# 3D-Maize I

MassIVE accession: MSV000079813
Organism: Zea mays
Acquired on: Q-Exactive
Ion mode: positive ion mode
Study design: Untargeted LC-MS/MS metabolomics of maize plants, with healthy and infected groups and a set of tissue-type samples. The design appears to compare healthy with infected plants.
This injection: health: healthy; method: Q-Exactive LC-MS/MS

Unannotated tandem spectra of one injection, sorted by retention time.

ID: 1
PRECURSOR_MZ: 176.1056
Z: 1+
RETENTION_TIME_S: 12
82.053 [6636]
83.061 [1048]
87.041 [645]
87.045 [2217]
88.023 [2600]
93.046 [904]
94.054 [1995]
95.062 [3484]
108.070 [2299]
134.073 [4988]
135.079 [8896]
150.055 [4141]
161.084 [896]
176.105 [10000]

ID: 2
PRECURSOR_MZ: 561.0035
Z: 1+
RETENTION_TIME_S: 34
158.998 [423]
161.014 [889]
168.982 [474]
186.991 [8223]
205.002 [8188]
230.981 [4756]
248.992 [10000]
249.997 [823]
267.007 [1009]
343.001 [518]
368.986 [433]
386.995 [2957]
404.997 [3408]
406.006 [413]

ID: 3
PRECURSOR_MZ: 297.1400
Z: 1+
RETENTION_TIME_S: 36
81.035 [536]
85.030 [1224]
97.030 [544]
101.060 [3411]
109.030 [720]
119.072 [810]
127.039 [2108]
136.064 [490]
145.051 [687]
173.044 [1506]
191.058 [529]
245.106 [712]
251.139 [2166]
297.144 [10000]

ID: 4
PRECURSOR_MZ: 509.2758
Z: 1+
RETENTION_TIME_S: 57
76.043 [326]
87.930 [356]
112.114 [2983]
129.139 [5239]
163.040 [771]
168.031 [450]
279.233 [378]
307.067 [761]
315.948 [398]
364.119 [2908]
435.196 [894]
436.201 [635]
492.255 [940]
509.275 [10000]

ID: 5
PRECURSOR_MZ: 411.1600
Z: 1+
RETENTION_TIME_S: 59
97.910 [322]
197.805 [423]
366.073 [426]
399.248 [379]
411.162 [10000]

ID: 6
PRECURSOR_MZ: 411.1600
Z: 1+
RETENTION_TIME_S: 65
163.040 [1060]
242.937 [295]
411.163 [10000]

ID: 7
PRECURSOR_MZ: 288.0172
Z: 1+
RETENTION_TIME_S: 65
90.978 [1093]
150.993 [1493]
158.974 [3787]
163.041 [1532]
165.997 [1542]
176.986 [1088]
181.990 [6211]
200.984 [10000]
218.997 [1290]
224.004 [1403]
242.015 [2128]
249.028 [2344]
267.039 [2991]
285.055 [1337]

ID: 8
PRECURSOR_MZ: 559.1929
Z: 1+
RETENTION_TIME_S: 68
146.060 [2113]
163.039 [1180]
188.071 [10000]
189.074 [1409]
205.097 [2815]

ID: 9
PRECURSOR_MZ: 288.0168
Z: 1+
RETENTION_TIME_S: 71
150.994 [2795]
158.974 [3425]
163.041 [2279]
176.987 [2362]
181.990 [7007]
200.985 [10000]
218.998 [2158]
224.004 [2345]
242.015 [2144]
249.032 [2551]
261.059 [2759]
265.005 [2295]
267.043 [3372]
285.055 [2217]

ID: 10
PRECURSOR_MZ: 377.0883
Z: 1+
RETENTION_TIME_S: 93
85.030 [678]
147.045 [2520]
163.039 [980]
169.027 [863]
178.052 [808]
179.056 [1648]
185.022 [389]
215.056 [1534]
231.011 [3579]
342.266 [368]
377.084 [10000]

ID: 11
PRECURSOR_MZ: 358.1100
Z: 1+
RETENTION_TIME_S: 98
85.030 [493]
147.046 [729]
150.055 [1808]
163.041 [587]
178.050 [10000]
179.056 [1204]
196.063 [961]

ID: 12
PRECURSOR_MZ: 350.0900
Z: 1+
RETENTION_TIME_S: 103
109.030 [994]
110.847 [634]
127.040 [1050]
163.041 [1396]
175.040 [1388]
179.037 [947]
185.042 [5649]
188.035 [10000]
189.039 [2889]
207.067 [2833]
326.961 [861]

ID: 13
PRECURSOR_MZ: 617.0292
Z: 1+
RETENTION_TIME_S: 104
150.994 [3481]
158.998 [1993]
163.039 [10000]
169.003 [970]
177.009 [2507]
208.998 [1631]
221.000 [2480]
237.007 [5957]
255.022 [2671]
264.991 [2795]
273.033 [1299]
283.002 [2417]
436.995 [1246]
454.998 [7695]

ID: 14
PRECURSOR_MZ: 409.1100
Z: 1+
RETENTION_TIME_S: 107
91.055 [1122]
135.045 [1030]
145.031 [1653]
147.046 [1394]
163.041 [6687]
177.056 [2943]
185.045 [1999]
203.052 [10000]
218.978 [1186]
229.124 [7742]
236.987 [1072]
247.061 [3603]
248.057 [6389]
289.928 [1039]

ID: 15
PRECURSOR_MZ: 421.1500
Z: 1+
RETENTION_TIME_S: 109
147.046 [309]
163.041 [477]
166.052 [393]
196.063 [1509]
209.032 [988]
224.035 [516]
224.055 [10000]
225.062 [1324]
241.076 [569]
242.070 [2089]
243.072 [379]
378.117 [1019]

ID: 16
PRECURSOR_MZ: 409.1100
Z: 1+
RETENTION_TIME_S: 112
145.030 [1417]
147.046 [4668]
163.042 [1125]
177.055 [5076]
185.042 [5907]
203.053 [10000]
218.977 [1454]
229.123 [7797]
230.125 [948]
231.102 [823]
231.137 [1136]
247.061 [3129]
248.057 [9282]
266.986 [1299]

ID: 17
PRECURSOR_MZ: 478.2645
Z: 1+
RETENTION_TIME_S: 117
91.056 [1216]
93.035 [470]
121.066 [1163]
127.040 [379]
145.030 [637]
147.046 [468]
149.060 [3184]
153.093 [599]
163.039 [3677]
177.057 [4065]
181.051 [414]
181.086 [1857]
209.081 [10000]
210.092 [395]

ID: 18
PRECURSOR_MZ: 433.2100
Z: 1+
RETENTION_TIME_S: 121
111.046 [1418]
155.070 [9478]
156.074 [1171]
173.081 [1871]
177.091 [1204]
191.106 [1333]
193.089 [1688]
208.064 [1426]
217.110 [1665]
219.102 [2148]
237.112 [4233]
271.060 [10000]
272.064 [1992]
433.206 [3733]

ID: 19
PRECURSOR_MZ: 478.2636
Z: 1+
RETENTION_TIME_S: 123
93.035 [1053]
121.067 [1187]
125.061 [414]
145.030 [1091]
147.045 [318]
149.060 [3618]
153.093 [1041]
163.041 [357]
177.055 [6050]
181.089 [2742]
209.081 [10000]
248.989 [1221]
332.001 [360]

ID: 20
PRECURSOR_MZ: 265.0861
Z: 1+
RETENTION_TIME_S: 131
85.030 [827]
91.056 [3313]
97.030 [2432]
119.050 [10000]
120.058 [7686]
123.119 [926]
145.030 [1173]
146.038 [1207]
147.046 [2783]
158.083 [778]
163.041 [842]
177.056 [952]
247.060 [778]
265.088 [5420]

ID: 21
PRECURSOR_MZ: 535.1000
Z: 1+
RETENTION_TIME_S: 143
179.049 [364]
204.066 [1208]
287.055 [10000]
288.058 [1926]
301.118 [996]
343.128 [498]

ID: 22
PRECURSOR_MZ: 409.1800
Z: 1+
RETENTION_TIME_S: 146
95.012 [294]
96.019 [390]
113.022 [273]
125.023 [268]
128.046 [258]
141.054 [374]
157.049 [276]
169.047 [714]
185.042 [724]
231.051 [367]
325.042 [257]
379.087 [1891]
380.090 [326]
409.183 [10000]

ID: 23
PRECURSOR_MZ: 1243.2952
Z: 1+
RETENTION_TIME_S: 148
287.055 [700]
325.037 [345]
331.100 [1565]
633.041 [304]
633.143 [10000]
634.145 [3210]

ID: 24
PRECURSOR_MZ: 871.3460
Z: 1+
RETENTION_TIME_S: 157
166.086 [1879]
172.042 [994]
204.066 [10000]
205.069 [1525]
325.118 [1373]
333.145 [541]
339.103 [688]
357.144 [2253]
358.150 [522]
367.129 [627]
487.169 [546]
488.180 [635]
682.262 [1007]
714.287 [1086]

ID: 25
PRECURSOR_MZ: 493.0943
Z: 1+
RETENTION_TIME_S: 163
81.034 [324]
85.029 [440]
93.034 [411]
109.029 [378]
121.065 [482]
127.039 [707]
149.060 [1488]
153.091 [470]
177.055 [1349]
181.086 [1226]
209.081 [4314]
303.050 [10000]
304.053 [1936]
331.081 [1400]

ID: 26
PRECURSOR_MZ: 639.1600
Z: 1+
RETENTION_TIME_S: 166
85.029 [1186]
97.029 [371]
127.039 [462]
129.055 [386]
303.050 [10000]
304.053 [2107]
331.081 [3560]
332.084 [905]
413.086 [311]
431.097 [377]

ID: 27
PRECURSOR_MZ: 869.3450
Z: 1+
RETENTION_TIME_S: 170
166.086 [2561]
204.065 [3403]
333.144 [10000]
334.147 [1979]
351.097 [3535]
383.123 [2913]
472.160 [2122]
536.203 [1920]
657.256 [3044]
680.247 [2910]
681.253 [1649]
713.279 [2451]
730.284 [2988]
731.284 [2197]

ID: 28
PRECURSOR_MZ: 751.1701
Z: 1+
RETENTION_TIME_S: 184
85.030 [466]
287.055 [2981]
299.055 [10000]
300.063 [1927]
329.072 [1731]
353.068 [449]
367.085 [1213]
395.077 [2418]
413.087 [7578]
414.098 [1545]
587.104 [4250]
588.118 [1985]
605.115 [5684]
606.129 [1847]

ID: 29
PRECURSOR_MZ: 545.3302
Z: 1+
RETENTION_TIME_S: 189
175.040 [148]
207.068 [438]
275.203 [124]
295.066 [126]
325.076 [131]
349.078 [153]
391.087 [234]
409.097 [152]
461.864 [130]
475.107 [159]
481.121 [415]
493.119 [222]
511.132 [500]
545.329 [10000]

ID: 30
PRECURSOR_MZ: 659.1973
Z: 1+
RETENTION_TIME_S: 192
315.049 [623]
316.063 [330]
329.065 [875]
331.081 [10000]
332.084 [2083]
497.147 [2637]
498.149 [842]

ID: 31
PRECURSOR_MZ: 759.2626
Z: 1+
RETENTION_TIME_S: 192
119.051 [598]
127.041 [487]
147.044 [712]
166.089 [495]
175.039 [3215]
176.044 [398]
204.066 [2268]
207.065 [10000]
208.069 [1177]
300.116 [471]
351.112 [419]
369.118 [1425]

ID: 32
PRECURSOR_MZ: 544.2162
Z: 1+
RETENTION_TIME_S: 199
181.089 [726]
195.104 [452]
209.108 [670]
221.105 [757]
235.120 [1349]
254.138 [4158]
255.146 [458]
266.138 [1213]
284.121 [556]
284.149 [10000]
285.152 [1874]
498.210 [2261]
499.214 [926]
544.224 [1078]

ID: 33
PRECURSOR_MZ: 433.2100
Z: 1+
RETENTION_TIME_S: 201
83.051 [645]
111.044 [1824]
125.098 [679]
135.046 [573]
151.041 [951]
155.070 [10000]
156.074 [1306]
173.081 [2568]
199.039 [801]
217.107 [2036]
333.138 [665]
381.155 [835]
389.180 [921]
433.207 [4250]

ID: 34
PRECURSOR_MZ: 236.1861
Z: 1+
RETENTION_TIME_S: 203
81.071 [568]
90.978 [541]
96.023 [1095]
121.066 [535]
123.118 [1124]
130.088 [1116]
136.052 [5146]
138.051 [1747]
142.123 [10000]
143.127 [523]
148.053 [548]
149.062 [1031]
159.119 [963]
213.926 [1265]

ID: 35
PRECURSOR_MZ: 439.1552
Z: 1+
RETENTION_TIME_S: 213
81.071 [359]
123.118 [335]
131.072 [429]
149.871 [289]
159.021 [320]
265.144 [1048]
285.104 [472]
387.308 [385]
439.155 [10000]

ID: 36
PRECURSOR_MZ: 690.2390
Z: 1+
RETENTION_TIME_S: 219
142.125 [2771]
154.123 [2047]
188.131 [1873]
200.132 [10000]
201.132 [1173]
269.180 [1189]
299.061 [3433]
315.050 [1805]
327.056 [1725]
329.065 [2345]
395.077 [1509]
413.086 [3887]
428.134 [2250]
482.145 [1876]

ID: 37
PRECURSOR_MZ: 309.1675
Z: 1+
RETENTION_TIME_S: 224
81.071 [1012]
87.045 [373]
95.086 [475]
121.103 [437]
123.119 [1305]
135.082 [288]
143.096 [431]
145.051 [349]
147.047 [297]
183.789 [313]
197.081 [320]
202.109 [424]
287.869 [290]
309.167 [10000]

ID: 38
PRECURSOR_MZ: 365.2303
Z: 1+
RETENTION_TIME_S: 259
81.071 [111]
90.978 [115]
95.087 [117]
123.119 [168]
126.053 [762]
160.937 [88]
170.000 [97]
240.236 [400]
262.219 [643]
263.220 [102]
307.277 [875]
308.278 [96]
319.148 [377]
365.231 [10000]

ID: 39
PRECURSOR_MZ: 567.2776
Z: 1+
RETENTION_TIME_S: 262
109.094 [161]
125.001 [198]
184.073 [2268]
198.795 [168]
203.056 [179]
259.082 [248]
344.829 [186]
373.157 [181]
387.222 [281]
455.193 [293]
469.214 [1009]
549.267 [4202]
550.271 [1621]
567.277 [10000]

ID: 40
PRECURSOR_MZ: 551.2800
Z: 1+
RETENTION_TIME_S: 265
184.073 [1282]
252.932 [104]
259.082 [114]
284.072 [155]
299.059 [111]
303.053 [144]
331.085 [294]
338.237 [397]
389.238 [484]
532.217 [107]
536.828 [105]
551.282 [10000]

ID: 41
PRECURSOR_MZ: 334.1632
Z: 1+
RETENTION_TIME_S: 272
81.071 [471]
87.045 [340]
123.118 [393]
262.141 [2036]
263.148 [355]
290.143 [714]
290.172 [10000]
291.180 [2117]

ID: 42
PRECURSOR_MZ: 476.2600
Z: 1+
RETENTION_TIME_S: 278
111.046 [309]
129.056 [392]
133.065 [10000]
134.070 [1377]
151.077 [392]
279.123 [753]
297.133 [3108]
298.136 [724]

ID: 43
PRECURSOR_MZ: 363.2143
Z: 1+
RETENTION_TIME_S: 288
81.071 [769]
84.082 [172]
85.913 [154]
90.978 [295]
91.051 [165]
216.043 [199]
230.249 [204]
319.192 [213]
331.158 [199]
363.214 [10000]

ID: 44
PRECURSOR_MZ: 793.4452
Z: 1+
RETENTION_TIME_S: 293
135.080 [472]
379.246 [1522]
380.249 [340]
437.136 [426]
437.193 [10000]
438.197 [2808]

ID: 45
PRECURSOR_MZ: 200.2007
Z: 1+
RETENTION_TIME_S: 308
81.071 [132]
83.087 [354]
88.077 [1301]
97.103 [334]
100.077 [269]
101.061 [858]
102.093 [864]
107.087 [194]
116.109 [308]
128.145 [1086]
128.953 [296]
146.963 [265]
181.161 [126]
200.204 [10000]

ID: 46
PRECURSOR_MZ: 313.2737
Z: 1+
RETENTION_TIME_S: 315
81.071 [5651]
83.086 [4992]
85.102 [6983]
95.086 [10000]
97.102 [3570]
98.985 [4756]
103.076 [1762]
109.101 [6159]
121.102 [2045]
123.117 [2592]
257.248 [2555]
277.216 [2462]
279.232 [3342]
297.184 [2181]

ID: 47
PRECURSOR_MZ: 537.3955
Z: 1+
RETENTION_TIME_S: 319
87.045 [5753]
89.061 [6829]
94.867 [5566]
95.086 [5739]
198.018 [6496]
334.245 [6218]
412.283 [6547]
475.230 [10000]

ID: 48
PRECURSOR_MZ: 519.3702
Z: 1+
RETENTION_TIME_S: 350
85.077 [1593]
171.101 [1672]
227.128 [1895]
250.062 [1766]
283.268 [1417]
306.125 [3416]
313.279 [1683]
362.188 [10000]
363.191 [2283]
418.250 [5371]
419.254 [1929]
440.292 [2710]
474.313 [5044]
475.316 [2107]

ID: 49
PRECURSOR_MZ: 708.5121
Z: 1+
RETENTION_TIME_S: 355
327.078 [1345]
383.140 [3071]
384.144 [779]
439.203 [6108]
440.206 [2051]
495.266 [10000]
496.269 [4014]
497.272 [570]
551.328 [4846]
552.332 [2357]
607.391 [5122]
608.394 [2690]
663.453 [3733]
664.457 [2566]

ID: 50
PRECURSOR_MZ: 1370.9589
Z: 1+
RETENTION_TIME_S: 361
327.077 [450]
383.140 [1530]
384.145 [368]
439.203 [4353]
440.208 [1128]
495.266 [10000]
496.269 [2817]
551.328 [5557]
552.332 [1857]
607.391 [5288]
608.394 [1875]
663.454 [7886]
664.457 [3596]
708.511 [854]

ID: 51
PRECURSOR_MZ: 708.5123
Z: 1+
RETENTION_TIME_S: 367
327.078 [1039]
383.140 [3123]
384.143 [742]
439.203 [5698]
440.206 [1780]
495.266 [10000]
496.269 [4062]
551.328 [5947]
552.332 [2864]
607.391 [6035]
608.395 [3140]
663.454 [4871]
664.457 [3140]
665.459 [568]

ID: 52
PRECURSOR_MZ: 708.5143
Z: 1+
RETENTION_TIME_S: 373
119.087 [545]
327.083 [838]
383.147 [3037]
439.203 [6509]
440.215 [2000]
495.266 [10000]
496.267 [4622]
551.331 [6421]
552.343 [3174]
607.391 [7534]
608.406 [2854]
609.408 [538]
663.453 [6118]
664.456 [3467]

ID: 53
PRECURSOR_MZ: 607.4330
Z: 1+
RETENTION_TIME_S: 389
81.071 [279]
87.045 [201]
223.094 [192]
250.147 [214]
329.215 [1012]
380.333 [247]
445.913 [223]
497.600 [218]
518.359 [208]
607.434 [10000]

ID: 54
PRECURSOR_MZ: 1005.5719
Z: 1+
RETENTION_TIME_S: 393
97.030 [306]
347.098 [320]
405.145 [670]
497.314 [305]
519.304 [767]
659.363 [1462]
660.375 [585]
681.346 [2242]
682.365 [808]
937.585 [10000]
938.589 [7129]
939.589 [1116]

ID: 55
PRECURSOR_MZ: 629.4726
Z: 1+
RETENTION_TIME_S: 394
89.061 [444]
95.087 [396]
110.072 [547]
119.933 [403]
317.213 [1567]
530.472 [450]
629.471 [10000]

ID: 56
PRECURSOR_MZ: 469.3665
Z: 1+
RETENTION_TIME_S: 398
81.071 [315]
95.087 [335]
109.102 [302]
126.929 [238]
151.115 [291]
314.981 [256]
367.285 [293]
469.365 [10000]

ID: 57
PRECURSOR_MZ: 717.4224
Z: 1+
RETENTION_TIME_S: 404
252.272 [657]
264.268 [5591]
265.276 [2620]
441.225 [2205]
455.196 [8843]
456.206 [1638]
497.279 [10000]
498.282 [3179]
545.376 [432]
605.303 [5220]
606.316 [1696]
660.354 [4666]
661.359 [4280]
662.376 [490]

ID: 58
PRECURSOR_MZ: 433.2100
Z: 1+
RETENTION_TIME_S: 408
81.071 [320]
83.087 [420]
87.045 [370]
101.061 [372]
111.046 [1292]
127.076 [413]
129.056 [359]
155.070 [10000]
156.076 [1136]
173.081 [2172]
217.110 [1439]
389.185 [449]
433.206 [2949]

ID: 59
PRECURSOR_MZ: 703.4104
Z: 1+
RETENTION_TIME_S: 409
293.101 [497]
303.350 [508]
433.063 [595]
483.236 [735]
484.238 [620]
523.535 [539]
575.513 [2202]
645.377 [760]
646.378 [552]
671.384 [10000]
672.388 [5337]
673.400 [714]
685.406 [591]
703.409 [3882]

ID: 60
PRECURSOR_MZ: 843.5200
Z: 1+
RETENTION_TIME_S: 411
95.087 [330]
497.311 [612]
519.292 [1727]
520.300 [547]
775.533 [10000]
776.536 [4758]
777.548 [934]
